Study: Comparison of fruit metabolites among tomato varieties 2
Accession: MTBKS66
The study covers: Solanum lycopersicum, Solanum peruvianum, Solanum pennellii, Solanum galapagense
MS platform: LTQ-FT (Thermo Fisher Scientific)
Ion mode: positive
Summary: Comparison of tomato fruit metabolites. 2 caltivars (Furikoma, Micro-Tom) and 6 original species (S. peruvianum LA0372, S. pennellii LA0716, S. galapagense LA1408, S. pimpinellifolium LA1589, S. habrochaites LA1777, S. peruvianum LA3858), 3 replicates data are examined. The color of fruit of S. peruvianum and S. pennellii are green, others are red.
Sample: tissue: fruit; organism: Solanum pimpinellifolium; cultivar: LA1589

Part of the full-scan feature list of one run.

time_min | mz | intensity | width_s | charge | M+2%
8.62 | 380.040 | 4.0e3 | 19 | - | -
8.64 | 438.980 | 3.3e4 | 28 | - | -
8.64 | 177.039 | 8.5e3 | 16 | - | -
8.64 | 423.025 | 4.5e3 | 17 | - | -
8.67 | 786.141 | 1.3e4 | 36 | - | -
8.67 | 604.047 | 1.0e4 | 15 | - | -
8.67 | 369.066 | 7.7e3 | 33 | - | -
8.70 | 423.017 | 6.7e4 | 46 | 1 | -
8.70 | 193.034 | 6.2e4 | 10 | - | -
8.70 | 195.088 | 1.7e4 | 15 | - | -
8.70 | 294.264 | 1.3e4 | 21 | - | -
8.70 | 163.060 | 9.9e3 | 15 | - | -
8.70 | 211.064 | 7.9e3 | 24 | - | -
8.70 | 1118.722 | 6.6e3 | 9 | - | -
8.70 | 630.994 | 5.8e3 | 17 | - | -
8.73 | 308.091 | 5.1e4 | 22 | - | -
8.73 | 609.271 | 4.7e4 | 12 | - | -
8.73 | 238.092 | 1.5e4 | 26 | - | -
8.73 | 204.087 | 1.3e4 | 29 | - | -
8.73 | 177.039 | 9.1e3 | 10 | - | -
8.73 | 391.284 | 9.1e3 | 58 | - | -
8.76 | 596.061 | 2.8e4 | 48 | 2 | -
8.76 | 253.092 | 6.4e3 | 31 | - | -
8.79 | 230.990 | 8.2e4 | 12 | - | -
8.79 | 385.061 | 5.7e4 | 26 | - | -
8.79 | 438.980 | 3.4e4 | 44 | - | -
8.79 | 250.209 | 8.7e3 | 14 | - | -
8.82 | 404.034 | 2.7e4 | 17 | - | -
8.82 | 407.043 | 1.5e4 | 34 | - | -
8.82 | 1495.787 | 9.3e3 | 15 | - | -
8.82 | 385.056 | 8.2e3 | 15 | - | -
8.82 | 1249.679 | 8.0e3 | 22 | - | -
8.82 | 615.040 | 6.1e3 | 24 | - | -
8.84 | 193.034 | 7.1e4 | 24 | - | -
8.84 | 402.087 | 5.2e4 | 9 | - | -
8.84 | 769.114 | 3.0e4 | 45 | 1 | -
8.84 | 308.021 | 1.9e4 | 26 | - | -
8.84 | 1153.166 | 1.7e4 | 31 | 2 | -
8.84 | 692.074 | 1.3e4 | 36 | 2 | -
8.84 | 788.087 | 9.3e3 | 19 | - | -
8.84 | 376.027 | 7.4e3 | 19 | - | -
8.84 | 340.069 | 7.2e3 | 26 | - | -
8.84 | 407.031 | 6.6e3 | 65 | - | -
8.87 | 249.206 | 4.4e4 | 47 | - | -
8.87 | 631.007 | 2.1e4 | 60 | - | -
8.87 | 577.088 | 2.0e4 | 48 | - | -
8.87 | 823.033 | 1.1e4 | 33 | - | -
8.87 | 309.094 | 7.8e3 | 34 | - | -
8.87 | 386.064 | 7.8e3 | 19 | - | -
8.90 | 207.159 | 1.2e4 | 60 | - | -
8.90 | 791.083 | 8.1e3 | 31 | - | -
8.90 | 148.043 | 7.6e3 | 29 | - | -
8.93 | 402.087 | 5.2e4 | 10 | 1 | -
8.93 | 189.069 | 1.1e4 | 14 | - | -
8.93 | 191.085 | 5.0e3 | 19 | - | -
8.96 | 195.088 | 2.0e4 | 17 | - | -
8.96 | 150.058 | 1.9e4 | 16 | - | -
8.96 | 238.092 | 1.5e4 | 26 | - | -
8.96 | 500.118 | 1.4e4 | 26 | - | -
8.96 | 198.185 | 1.3e4 | 9 | - | -
8.96 | 404.536 | 8.2e3 | 39 | - | -
8.99 | 381.035 | 1.3e4 | 10 | - | -
8.99 | 250.209 | 8.2e3 | 60 | - | -
9.02 | 342.085 | 2.5e4 | 34 | - | -
9.02 | 407.043 | 1.5e4 | 31 | - | -
9.02 | 599.057 | 1.3e4 | 55 | - | -
9.02 | 807.058 | 9.0e3 | 12 | - | -
9.02 | 308.094 | 6.4e3 | 12 | - | -
9.02 | 793.072 | 6.4e3 | 21 | - | -
9.02 | 423.022 | 5.9e3 | 21 | - | -
9.02 | 231.993 | 4.8e3 | 7 | - | -
9.05 | 308.091 | 7.0e4 | 22 | - | -
9.05 | 235.064 | 1.1e4 | 22 | - | -
9.07 | 801.306 | 2.1e4 | 69 | - | -
9.10 | 404.035 | 2.7e4 | 26 | - | -
9.10 | 604.047 | 1.1e4 | 19 | - | -
9.10 | 423.011 | 7.1e3 | 29 | - | -
9.13 | 619.044 | 8.6e3 | 22 | - | -
9.13 | 287.222 | 8.4e3 | 53 | - | -
9.13 | 410.023 | 7.1e3 | 27 | - | -
9.16 | 377.041 | 4.6e4 | 145 | 1 | -
9.16 | 385.061 | 3.9e4 | 17 | 1 | -
9.16 | 195.088 | 2.0e4 | 41 | - | -
9.16 | 380.036 | 6.1e3 | 50 | - | -
9.16 | 385.056 | 5.8e3 | 12 | - | -
9.16 | 425.014 | 5.8e3 | 7 | - | -
9.16 | 799.105 | 5.5e3 | 10 | - | -
9.16 | 409.026 | 3.9e3 | 22 | - | -
9.19 | 609.270 | 5.6e4 | 17 | - | -
9.19 | 1098.453 | 7.1e3 | 36 | - | -
9.19 | 427.030 | 6.1e3 | 36 | - | -
9.22 | 402.088 | 4.6e4 | 27 | - | -
9.22 | 601.046 | 2.4e4 | 64 | - | -
9.22 | 619.056 | 1.3e4 | 65 | - | -
9.22 | 308.021 | 1.1e4 | 8 | - | -
9.22 | 380.042 | 3.5e3 | 15 | - | -
9.25 | 193.034 | 4.7e4 | 14 | - | -
9.25 | 249.206 | 4.3e4 | 12 | - | -
9.25 | 195.088 | 1.4e4 | 9 | - | -
9.28 | 210.061 | 7.0e4 | 15 | 1 | -
9.28 | 236.184 | 3.0e4 | 22 | - | -
9.28 | 294.264 | 2.4e4 | 24 | - | -
9.28 | 250.038 | 2.2e4 | 24 | - | -
9.28 | 604.955 | 6.5e3 | 24 | - | -
9.28 | 337.077 | 4.4e3 | 15 | - | -
9.30 | 409.019 | 4.5e4 | 19 | - | -
9.33 | 906.427 | 3.3e4 | 50 | - | -
9.33 | 381.035 | 1.3e4 | 15 | - | -
9.33 | 540.946 | 1.2e4 | 15 | - | -
9.33 | 1101.727 | 4.4e3 | 36 | - | -
9.33 | 236.114 | 3.2e3 | 12 | - | -
9.39 | 234.062 | 6.0e3 | 21 | - | -
9.39 | 329.006 | 4.6e3 | 8 | - | -
9.42 | 193.034 | 3.0e4 | 31 | - | -
9.44 | 377.042 | 4.3e4 | 12 | - | -
9.44 | 249.206 | 4.2e4 | 22 | - | -
9.44 | 198.185 | 1.6e4 | 43 | - | -
9.47 | 540.946 | 1.6e4 | 36 | - | -
9.47 | 309.998 | 1.1e4 | 44 | - | -
9.47 | 286.103 | 9.3e3 | 43 | - | -
9.47 | 238.092 | 7.6e3 | 8 | - | -
9.47 | 224.185 | 5.1e3 | 27 | - | -
9.50 | 230.990 | 5.2e4 | 29 | - | -
9.50 | 379.038 | 5.0e4 | 38 | - | -
9.50 | 252.217 | 1.1e4 | 31 | - | -
9.50 | 1118.720 | 1.1e4 | 50 | - | -
9.50 | 551.853 | 6.1e3 | 31 | - | -
9.50 | 211.064 | 3.9e3 | 10 | - | -
9.53 | 610.273 | 2.4e4 | 67 | - | -
9.53 | 381.035 | 1.4e4 | 31 | - | -
9.53 | 230.992 | 4.2e3 | 16 | - | -
9.59 | 810.875 | 9.5e3 | 26 | - | -
9.59 | 1102.665 | 5.9e3 | 26 | - | -
9.61 | 294.264 | 2.9e4 | 26 | - | -
9.61 | 256.081 | 1.8e4 | 10 | - | -
9.61 | 610.294 | 1.0e4 | 58 | - | -
9.61 | 810.931 | 7.0e3 | 16 | - | -
9.64 | 238.092 | 1.1e4 | 14 | - | -
9.64 | 325.113 | 1.0e4 | 28 | - | -
9.64 | 607.264 | 5.5e3 | 33 | - | -
9.67 | 244.092 | 6.0e4 | 9 | 1 | -
9.67 | 324.207 | 1.4e4 | 84 | - | -
9.67 | 281.008 | 8.7e3 | 26 | - | -
9.67 | 1119.724 | 7.9e3 | 28 | - | -
9.67 | 589.082 | 5.6e3 | 21 | - | -
9.67 | 378.046 | 4.6e3 | 26 | - | -
9.70 | 376.041 | 2.2e4 | 26 | - | -
9.73 | 436.119 | 1.4e4 | 9 | - | -
9.73 | 625.275 | 8.3e3 | 19 | - | -
9.76 | 540.938 | 3.5e3 | 12 | - | -
9.82 | 324.059 | 2.5e4 | 9 | - | -
9.82 | 516.085 | 1.6e4 | 7 | - | -
9.82 | 143.118 | 7.6e3 | 9 | - | -
9.85 | 249.206 | 3.9e4 | 17 | - | -
9.85 | 163.060 | 1.0e4 | 57 | - | -
9.85 | 609.298 | 8.8e3 | 105 | - | -
9.88 | 236.184 | 2.8e4 | 21 | - | -
9.88 | 818.410 | 1.5e4 | 41 | - | -
9.88 | 469.353 | 8.5e3 | 12 | - | -
9.90 | 150.058 | 5.3e4 | 5 | - | -
9.90 | 198.185 | 1.3e4 | 17 | - | -
9.93 | 810.373 | 1.4e4 | 12 | - | -
9.93 | 171.076 | 1.3e4 | 17 | - | -
9.96 | 342.085 | 8.6e4 | 5 | - | -
9.96 | 378.042 | 9.1e3 | 19 | - | -
9.96 | 379.030 | 7.6e3 | 10 | - | -
9.96 | 380.042 | 6.9e3 | 38 | - | -
9.99 | 382.029 | 1.2e4 | 17 | - | -
10.02 | 438.980 | 2.3e4 | 19 | - | -
10.02 | 907.429 | 1.5e4 | 7 | - | -
10.05 | 238.092 | 1.7e4 | 17 | - | -
10.05 | 619.056 | 9.8e3 | 19 | - | -
10.08 | 230.990 | 5.3e4 | 11 | - | -
10.08 | 402.087 | 5.1e4 | 19 | - | -
10.08 | 249.206 | 3.8e4 | 21 | - | -
10.08 | 500.047 | 2.5e4 | 7 | - | -
10.08 | 404.034 | 2.0e4 | 17 | - | -
10.08 | 631.007 | 1.7e4 | 19 | - | -
10.08 | 274.092 | 1.4e4 | 12 | - | -
10.08 | 599.057 | 1.2e4 | 16 | - | -
10.08 | 786.140 | 1.1e4 | 16 | - | -
10.10 | 423.017 | 4.0e4 | 23 | - | -
10.10 | 257.113 | 1.1e4 | 11 | - | -
10.13 | 210.061 | 8.6e4 | 19 | - | -
10.13 | 769.113 | 6.1e4 | 12 | - | -
10.13 | 577.087 | 3.9e4 | 11 | - | -
10.13 | 1249.178 | 3.6e4 | 7 | 1 | -
10.13 | 1153.666 | 2.6e4 | 9 | 2 | -
10.13 | 1249.679 | 2.4e4 | 9 | - | -
10.13 | 172.080 | 1.8e4 | 27 | - | -
10.13 | 148.060 | 7.6e3 | 9 | - | -
10.17 | 1153.165 | 4.1e4 | 11 | 1 | -
10.17 | 500.047 | 2.4e4 | 7 | - | -
10.17 | 596.061 | 2.2e4 | 12 | - | -
10.17 | 171.077 | 2.0e4 | 25 | - | -
10.17 | 322.070 | 1.7e4 | 14 | - | -
10.17 | 407.043 | 1.4e4 | 17 | - | -
10.17 | 321.093 | 1.3e4 | 9 | - | -
10.20 | 376.029 | 1.4e4 | 14 | - | -
10.22 | 378.025 | 8.1e3 | 25 | - | -
10.22 | 802.309 | 6.6e3 | 7 | - | -
10.25 | 230.990 | 4.6e4 | 12 | - | -
10.25 | 409.019 | 3.6e4 | 24 | - | -
10.25 | 256.129 | 1.1e4 | 10 | - | -
10.28 | 1102.694 | 3.5e4 | 142 | - | -
10.28 | 906.426 | 2.7e4 | 18 | - | -
10.28 | 198.185 | 1.3e4 | 25 | - | -
10.28 | 204.087 | 1.2e4 | 25 | - | -
10.28 | 1098.954 | 1.0e4 | 7 | - | -
10.31 | 568.022 | 1.3e4 | 9 | - | -
10.34 | 339.103 | 1.4e4 | 16 | - | -
10.36 | 236.184 | 2.8e4 | 17 | - | -
10.36 | 354.267 | 1.3e4 | 9 | - | -
10.36 | 308.000 | 9.3e3 | 44 | - | -
10.36 | 380.036 | 7.4e3 | 14 | - | -
10.39 | 257.113 | 2.6e4 | 9 | - | -
10.46 | 609.289 | 2.4e4 | 20 | - | -
10.46 | 1118.718 | 1.3e4 | 78 | - | -
10.46 | 207.159 | 1.3e4 | 36 | - | -
10.46 | 252.217 | 9.3e3 | 20 | - | -
10.49 | 249.206 | 3.3e4 | 14 | - | -
10.59 | 250.038 | 1.0e4 | 21 | - | -
10.59 | 1119.723 | 8.5e3 | 34 | - | -
10.62 | 245.077 | 2.2e4 | 27 | - | -
10.62 | 224.186 | 6.1e3 | 21 | - | -
10.65 | 294.264 | 2.5e4 | 33 | - | -
10.65 | 195.088 | 2.1e4 | 60 | - | -
10.65 | 266.232 | 2.0e4 | 76 | - | -
10.65 | 376.041 | 1.8e4 | 81 | - | -
10.65 | 469.353 | 9.3e3 | 19 | - | -
10.65 | 325.113 | 7.0e3 | 12 | - | -
10.65 | 607.263 | 6.5e3 | 18 | - | -
10.65 | 235.176 | 4.2e3 | 12 | - | -
10.72 | 348.070 | 1.5e4 | 13 | - | -
10.72 | 810.432 | 9.0e3 | 32 | - | -
10.72 | 168.065 | 7.6e3 | 15 | - | -
10.75 | 172.080 | 1.2e4 | 13 | - | -
10.75 | 1495.781 | 9.2e3 | 23 | - | -
10.78 | 249.206 | 3.5e4 | 28 | - | -
10.78 | 811.917 | 2.6e4 | 72 | - | -
10.78 | 374.119 | 2.1e4 | 15 | - | -
10.84 | 259.088 | 1.6e4 | 13 | - | -
10.84 | 396.149 | 1.5e4 | 21 | - | -
10.84 | 610.294 | 9.5e3 | 76 | - | -
10.87 | 813.216 | 6.0e4 | 13 | 1 | -
10.87 | 792.287 | 3.5e4 | 11 | - | -
10.87 | 738.321 | 1.9e4 | 18 | - | -
10.87 | 388.135 | 1.5e4 | 11 | - | -
10.87 | 810.932 | 1.0e4 | 56 | - | -
10.87 | 143.118 | 7.0e3 | 11 | - | -
10.90 | 259.094 | 4.6e4 | 7 | - | -
10.90 | 604.118 | 1.6e4 | 13 | - | -
10.90 | 310.113 | 1.1e4 | 24 | - | -
10.90 | 148.060 | 9.2e3 | 11 | - | -
10.93 | 374.119 | 2.3e4 | 7 | - | -
10.93 | 818.409 | 1.7e4 | 72 | 2 | -
10.93 | 308.000 | 1.0e4 | 30 | - | -
10.96 | 609.288 | 2.2e4 | 11 | - | -
10.96 | 610.273 | 2.1e4 | 56 | - | -
10.96 | 378.024 | 7.5e3 | 22 | - | -
10.99 | 252.217 | 1.0e4 | 28 | - | -
10.99 | 812.416 | 1.0e4 | 40 | - | -
10.99 | 130.050 | 6.5e3 | 9 | - | -
11.09 | 404.155 | 1.5e4 | 13 | - | -
11.12 | 249.206 | 3.3e4 | 6 | 1 | -
11.12 | 811.376 | 5.8e3 | 44 | - | -
11.15 | 307.083 | 5.2e4 | 11 | 2 | -
11.15 | 267.107 | 5.2e3 | 18 | - | -
11.18 | 380.032 | 7.8e4 | 9 | - | -
11.18 | 294.264 | 2.5e4 | 30 | - | -
11.18 | 344.091 | 1.1e4 | 10 | - | -
11.18 | 391.284 | 1.1e4 | 36 | - | -
11.21 | 198.185 | 1.5e4 | 76 | - | -
11.24 | 906.425 | 5.4e3 | 20 | - | -
11.28 | 410.111 | 2.5e4 | 10 | - | -
11.28 | 235.182 | 1.3e4 | 22 | - | -
11.28 | 308.091 | 1.1e4 | 20 | - | -
11.31 | 540.945 | 1.8e4 | 40 | - | -
11.31 | 207.159 | 1.0e4 | 39 | - | -
11.31 | 1119.722 | 8.8e3 | 27 | - | -
11.35 | 379.038 | 3.8e4 | 18 | - | -
11.35 | 294.264 | 2.3e4 | 18 | - | -
11.35 | 195.088 | 1.5e4 | 32 | - | -
11.35 | 812.418 | 7.2e3 | 18 | - | -
11.35 | 279.159 | 7.2e3 | 8 | - | -
11.38 | 245.077 | 2.7e4 | 25 | - | -
11.38 | 1102.663 | 5.1e3 | 12 | - | -
11.41 | 540.611 | 2.3e4 | 33 | - | -
11.41 | 252.217 | 1.2e4 | 16 | - | -
11.41 | 325.113 | 8.2e3 | 31 | - | -
11.45 | 249.206 | 3.6e4 | 25 | - | -
11.45 | 176.055 | 1.6e4 | 8 | - | -
11.48 | 171.076 | 4.8e4 | 22 | - | -
11.48 | 381.035 | 1.6e4 | 90 | - | -
11.48 | 626.210 | 7.3e3 | 31 | - | -
11.51 | 810.932 | 1.0e4 | 22 | - | -
11.54 | 322.076 | 1.3e4 | 15 | - | -
11.54 | 204.087 | 9.9e3 | 61 | - | -
11.54 | 378.025 | 7.1e3 | 19 | - | -
11.60 | 171.076 | 3.4e4 | 14 | - | -
11.63 | 223.107 | 6.9e4 | 5 | - | -
11.66 | 286.103 | 7.2e4 | 7 | - | -
11.75 | 357.129 | 2.6e4 | 7 | - | -
11.78 | 174.132 | 2.0e4 | 7 | - | -
11.78 | 469.353 | 1.8e4 | 51 | - | -
11.81 | 132.102 | 8.5e4 | 11 | - | -
11.81 | 307.149 | 3.8e4 | 7 | - | -
11.84 | 173.129 | 8.0e4 | 10 | - | -
11.84 | 380.300 | 6.6e4 | 13 | - | -
11.84 | 173.126 | 3.9e4 | 10 | - | -
11.84 | 394.315 | 2.5e4 | 14 | - | -
11.84 | 810.373 | 1.3e4 | 100 | 2 | -
11.86 | 506.196 | 7.9e4 | 8 | - | -
11.86 | 1495.772 | 2.7e4 | 20 | - | -
11.86 | 142.097 | 9.9e3 | 35 | - | -
11.89 | 453.170 | 4.7e4 | 5 | - | -
11.89 | 319.146 | 3.0e4 | 8 | - | -
11.94 | 381.035 | 1.4e4 | 27 | - | -
11.97 | 356.137 | 4.6e4 | 25 | - | -
11.97 | 480.153 | 1.2e4 | 11 | - | -
12.02 | 182.082 | 6.1e4 | 6 | - | -
12.02 | 643.233 | 3.8e4 | 7 | - | -
12.05 | 904.437 | 3.5e4 | 13 | - | -
12.05 | 610.209 | 1.6e4 | 23 | - | -
12.05 | 235.182 | 1.4e4 | 6 | - | -
12.08 | 375.103 | 8.2e4 | 6 | - | -
12.08 | 171.076 | 2.5e4 | 29 | - | -
12.10 | 392.129 | 4.4e4 | 5 | - | -
12.10 | 205.082 | 3.1e4 | 6 | - | -
12.10 | 796.325 | 3.1e4 | 19 | - | -
12.13 | 903.934 | 3.0e4 | 22 | - | -
12.21 | 132.102 | 8.3e4 | 15 | - | -
12.21 | 380.300 | 7.5e4 | 18 | - | -
12.24 | 173.126 | 5.6e4 | 10 | - | -
12.24 | 338.253 | 3.4e4 | 16 | - | -
12.24 | 570.238 | 2.3e4 | 18 | - | -
12.24 | 378.039 | 1.7e4 | 16 | - | -
12.24 | 610.210 | 1.5e4 | 32 | - | -
12.26 | 434.146 | 6.0e4 | 5 | - | -
12.29 | 626.209 | 6.0e4 | 13 | - | -
12.32 | 810.374 | 1.4e4 | 26 | - | -
12.38 | 284.093 | 4.2e4 | 8 | - | -
12.38 | 294.263 | 1.6e4 | 7 | - | -
12.43 | 464.122 | 2.6e4 | 8 | - | -
12.46 | 892.373 | 2.7e4 | 7 | - | -
12.46 | 594.226 | 2.3e4 | 7 | - | -
12.46 | 266.232 | 1.7e4 | 10 | - | -
12.46 | 195.087 | 1.2e4 | 13 | - | -
12.49 | 609.270 | 5.7e4 | 7 | - | -
12.49 | 204.087 | 1.2e4 | 15 | - | -
12.52 | 376.042 | 1.7e4 | 17 | - | -
12.52 | 198.185 | 1.2e4 | 38 | - | -
12.54 | 173.129 | 7.0e4 | 12 | - | -
12.54 | 143.118 | 1.1e4 | 19 | - | -
12.57 | 189.123 | 1.4e4 | 7 | - | -
12.63 | 286.092 | 3.3e4 | 9 | - | -
12.63 | 336.122 | 2.0e4 | 7 | - | -
12.63 | 423.109 | 2.0e4 | 15 | - | -
12.63 | 480.145 | 1.6e4 | 12 | - | -
12.63 | 383.145 | 1.4e4 | 7 | - | -
12.63 | 610.294 | 8.4e3 | 36 | - | -
12.66 | 378.039 | 2.0e4 | 16 | - | -
12.66 | 288.090 | 1.8e4 | 11 | - | -
12.66 | 195.088 | 1.8e4 | 19 | - | -
12.66 | 464.122 | 8.9e3 | 9 | - | -
12.66 | 612.208 | 7.9e3 | 9 | - | -
12.66 | 380.042 | 6.4e3 | 14 | - | -
12.69 | 380.032 | 8.6e4 | 29 | - | -
12.69 | 324.207 | 1.2e4 | 30 | - | -
12.69 | 609.299 | 9.7e3 | 76 | - | -
12.72 | 388.109 | 4.4e4 | 7 | - | -
12.72 | 261.144 | 1.8e4 | 9 | - | -
12.72 | 207.050 | 9.5e3 | 9 | - | -
12.72 | 239.212 | 7.7e3 | 12 | - | -
12.75 | 494.169 | 7.7e4 | 11 | 1 | -
12.75 | 540.946 | 2.5e4 | 17 | - | -
12.75 | 494.162 | 1.1e4 | 11 | - | -
12.78 | 142.097 | 2.1e4 | 41 | - | -
12.78 | 448.127 | 1.6e4 | 9 | - | -
12.81 | 379.038 | 4.7e4 | 41 | - | -
12.81 | 408.143 | 3.0e4 | 10 | - | -
12.81 | 294.118 | 2.9e4 | 5 | - | -
12.81 | 171.076 | 2.6e4 | 26 | - | -
12.81 | 481.105 | 1.8e4 | 8 | - | -
12.81 | 309.998 | 1.0e4 | 23 | - | -
12.86 | 268.104 | 1.9e4 | 7 | - | -
12.89 | 538.119 | 4.3e4 | 12 | 1 | 60
12.89 | 173.128 | 2.0e4 | 28 | - | -
12.89 | 207.159 | 1.4e4 | 28 | - | -
12.89 | 195.088 | 1.3e4 | 12 | - | -
12.89 | 382.029 | 9.7e3 | 40 | - | -
12.89 | 611.276 | 5.1e3 | 21 | - | -
12.92 | 502.141 | 4.6e4 | 9 | - | -
12.92 | 465.208 | 2.2e4 | 7 | - | -
12.92 | 171.076 | 2.2e4 | 35 | - | -
12.92 | 810.379 | 1.2e4 | 35 | - | -
12.92 | 143.118 | 1.2e4 | 14 | - | -
12.92 | 1101.659 | 6.3e3 | 46 | - | -
12.95 | 322.150 | 6.6e4 | 12 | - | -
12.95 | 885.366 | 5.1e4 | 12 | 1 | -
